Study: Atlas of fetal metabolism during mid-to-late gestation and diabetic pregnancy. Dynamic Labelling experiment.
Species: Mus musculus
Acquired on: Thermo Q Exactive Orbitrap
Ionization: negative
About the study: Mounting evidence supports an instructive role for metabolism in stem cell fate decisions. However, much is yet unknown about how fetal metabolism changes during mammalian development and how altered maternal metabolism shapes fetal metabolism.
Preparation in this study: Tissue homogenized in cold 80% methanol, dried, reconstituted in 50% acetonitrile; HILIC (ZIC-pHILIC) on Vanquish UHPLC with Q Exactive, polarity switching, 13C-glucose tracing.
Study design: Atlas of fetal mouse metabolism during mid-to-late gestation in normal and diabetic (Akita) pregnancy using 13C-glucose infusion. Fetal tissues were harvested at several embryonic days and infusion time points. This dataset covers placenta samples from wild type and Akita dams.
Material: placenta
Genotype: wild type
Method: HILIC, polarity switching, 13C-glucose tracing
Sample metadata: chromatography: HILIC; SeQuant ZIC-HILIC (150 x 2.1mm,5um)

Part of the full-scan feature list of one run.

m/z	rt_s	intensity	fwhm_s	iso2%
232.936	1319	1.7e5	277	-
232.948	1319	5.7e4	175	-
370.892	1319	4.8e4	158	-
484.878	1319	4.6e4	42	20
252.944	1319	3.9e4	239	-
552.800	1319	2.4e4	239	-
214.938	1319	1.4e4	172	-
311.913	1319	1.1e4	188	-
441.850	1319	1.0e4	52	-
330.859	1322	3.3e4	239	-
270.893	1322	3.2e4	291	-
447.995	1322	2.7e4	256	-
410.885	1322	2.7e4	219	-
288.070	1322	1.7e4	182	-
366.850	1322	1.7e4	267	-
276.943	1322	1.6e4	320	-
220.948	1322	1.5e4	321	-
492.860	1322	1.2e4	106	-
198.948	1322	1.1e4	246	-
466.867	1322	1.1e4	26	-
444.023	1322	1.1e4	82	-
358.879	1322	8.8e3	52	-
154.971	1325	1.1e5	202	-
408.898	1325	6.2e4	62	-
310.914	1325	5.9e4	260	-
332.896	1325	5.9e4	294	-
315.884	1325	5.8e4	314	-
448.870	1325	5.4e4	168	-
488.862	1325	3.9e4	222	-
214.926	1325	3.0e4	246	-
526.846	1325	2.8e4	155	-
392.875	1325	2.8e4	216	-
354.902	1325	2.6e4	165	-
276.926	1325	2.3e4	219	-
470.852	1325	2.2e4	165	-
198.966	1325	2.0e4	263	-
274.891	1325	1.7e4	89	-
334.884	1325	1.3e4	202	-
147.029	1325	1.3e4	367	-
366.046	1325	1.2e4	158	-
94.008	1325	1.1e4	192	-
174.966	1325	1.1e4	219	-
426.822	1325	1.1e4	50	-
374.877	1325	1.0e4	52	-
193.025	1325	9.8e3	36	-
292.916	1328	7.5e4	168	-
316.882	1328	3.5e4	304	-
136.948	1328	1.9e4	381	-
314.897	1328	1.3e4	236	-
508.836	1328	9.0e3	52	-
370.851	1332	2.4e4	349	-
233.936	1332	1.7e4	239	-
371.892	1332	9.7e3	36	-
352.894	1332	9.0e3	56	-
412.861	1335	1.2e4	263	-
432.854	1341	1.5e4	294	-
396.833	1341	1.2e4	20	-
173.969	1345	1.5e4	298	-
474.823	1345	9.6e3	172	-
194.963	1348	3.5e4	246	-
96.996	1348	1.3e4	325	-
356.874	1348	1.3e4	304	-
414.857	1351	2.0e4	253	-
212.974	1351	1.1e4	145	-
134.984	1355	4.8e4	343	-
272.929	1358	1.3e4	308	-
356.864	1358	9.2e3	20	-
347.858	1361	1.1e4	53	-
496.804	1361	9.6e3	43	-
469.976	1368	1.8e4	284	-
114.950	1371	2.9e4	233	-
294.903	1375	7.5e4	37	-
334.895	1375	6.5e4	27	-
122.035	1375	6.3e4	66	-
125.034	1375	6.2e4	122	-
377.982	1375	5.1e4	24	-
268.924	1375	4.5e4	40	-
113.034	1375	3.2e4	129	-
95.024	1375	3.0e4	76	-
99.019	1375	3.0e4	116	-
108.019	1375	2.7e4	50	-
152.045	1375	2.5e4	79	-
119.024	1375	2.5e4	79	-
138.029	1375	2.3e4	30	-
400.867	1375	2.3e4	20	-
123.019	1375	2.3e4	79	-
350.869	1375	2.2e4	23	-
149.046	1375	2.2e4	47	-
150.030	1375	2.1e4	83	-
164.045	1375	2.0e4	99	-
140.045	1375	1.9e4	89	-
155.045	1375	1.4e4	66	-
100.003	1375	1.4e4	199	-
141.029	1375	1.4e4	70	-
116.034	1375	1.2e4	411	-
153.029	1375	1.1e4	53	-
109.039	1378	2.0e5	116	-
312.010	1378	1.0e5	30	-
155.946	1378	7.2e4	30	-
174.953	1378	7.0e4	30	-
134.972	1378	6.4e4	40	-
148.050	1378	5.8e4	70	-
134.035	1378	5.3e4	76	-
136.050	1378	5.1e4	50	-
91.029	1378	4.7e4	143	-
156.943	1378	4.2e4	27	-
156.954	1378	4.2e4	23	-
290.028	1378	4.1e4	57	-
107.024	1378	3.8e4	123	-
121.039	1378	3.6e4	79	-
163.061	1378	3.0e4	93	-
110.035	1378	2.9e4	113	-
92.024	1378	2.8e4	86	-
166.060	1378	2.7e4	99	-
417.974	1378	2.7e4	27	-
260.929	1378	2.5e4	37	-
272.018	1378	2.5e4	34	-
175.061	1378	2.4e4	43	-
97.039	1378	2.3e4	92	-
234.932	1378	2.2e4	376	-
162.066	1378	1.9e4	50	-
160.050	1378	1.8e4	33	-
139.050	1378	1.7e4	132	-
483.946	1378	1.7e4	17	-
178.061	1378	1.6e4	60	-
237.931	1378	1.5e4	34	-
393.956	1378	1.4e4	27	-
126.029	1378	1.4e4	96	-
394.858	1378	1.3e4	294	-
191.056	1378	1.2e4	57	-
94.028	1378	1.2e4	209	-
542.790	1378	1.1e4	34	-
250.036	1378	1.1e4	377	-
116.024	1378	1.1e4	47	-
154.061	1378	1.0e4	210	-
136.039	1378	1.0e4	285	-
221.154	1382	2.3e5	13	-
277.184	1382	2.1e5	17	-
291.199	1382	2.1e5	17	-
311.168	1382	2.1e5	17	-
325.183	1382	1.9e5	13	-
305.215	1382	1.5e5	13	-
281.248	1382	1.2e5	17	-
207.138	1382	1.1e5	13	-
173.956	1382	1.1e5	30	-
297.152	1382	9.5e4	13	-
339.199	1382	9.0e4	13	-
253.144	1382	7.7e4	13	-
473.281	1382	6.6e4	13	-
194.939	1382	6.0e4	37	-
292.891	1382	5.3e4	33	-
234.149	1382	4.7e4	10	-
269.248	1382	4.4e4	17	-
193.159	1382	4.2e4	10	-
233.923	1382	4.1e4	17	-
281.150	1382	4.0e4	17	-
145.050	1382	3.7e4	37	-
118.003	1382	3.4e4	10	-
360.887	1382	3.2e4	23	-
194.081	1382	3.0e4	17	-
228.204	1382	2.9e4	10	-
297.243	1382	2.8e4	17	-
420.854	1382	2.8e4	23	-
286.911	1382	2.4e4	20	-
151.075	1382	2.4e4	13	-
133.039	1382	2.3e4	37	-
196.902	1382	2.0e4	23	-
189.076	1382	2.0e4	155	-
415.844	1382	2.0e4	314	-
199.006	1382	1.9e4	13	-
202.072	1382	1.7e4	27	-
321.894	1382	1.5e4	37	-
176.928	1382	1.5e4	23	-
111.055	1382	1.3e4	264	-
518.818	1382	1.2e4	40	-
293.890	1382	1.0e4	23	-
221.935	1382	9.4e3	26	-
170.117	1385	1.7e5	20	-
220.146	1385	1.3e5	17	-
272.883	1385	1.2e5	20	-
226.180	1385	9.5e4	16	-
195.905	1385	8.1e4	23	-
208.933	1385	6.2e4	20	-
133.065	1385	5.5e4	16	-
105.044	1385	4.7e4	67	-
276.196	1385	4.5e4	16	-
130.040	1385	4.2e4	63	-
380.861	1385	3.5e4	33	-
273.883	1385	2.8e4	20	-
210.931	1385	2.7e4	16	-
496.836	1385	2.7e4	43	-
131.035	1385	2.6e4	33	-
140.985	1385	2.4e4	30	-
310.901	1385	2.1e4	36	-
398.872	1385	2.1e4	40	-
350.859	1385	1.6e4	17	-
498.830	1385	1.4e4	27	-
274.880	1385	1.3e4	36	-
458.838	1385	1.2e4	20	-
418.859	1385	1.1e4	212	-
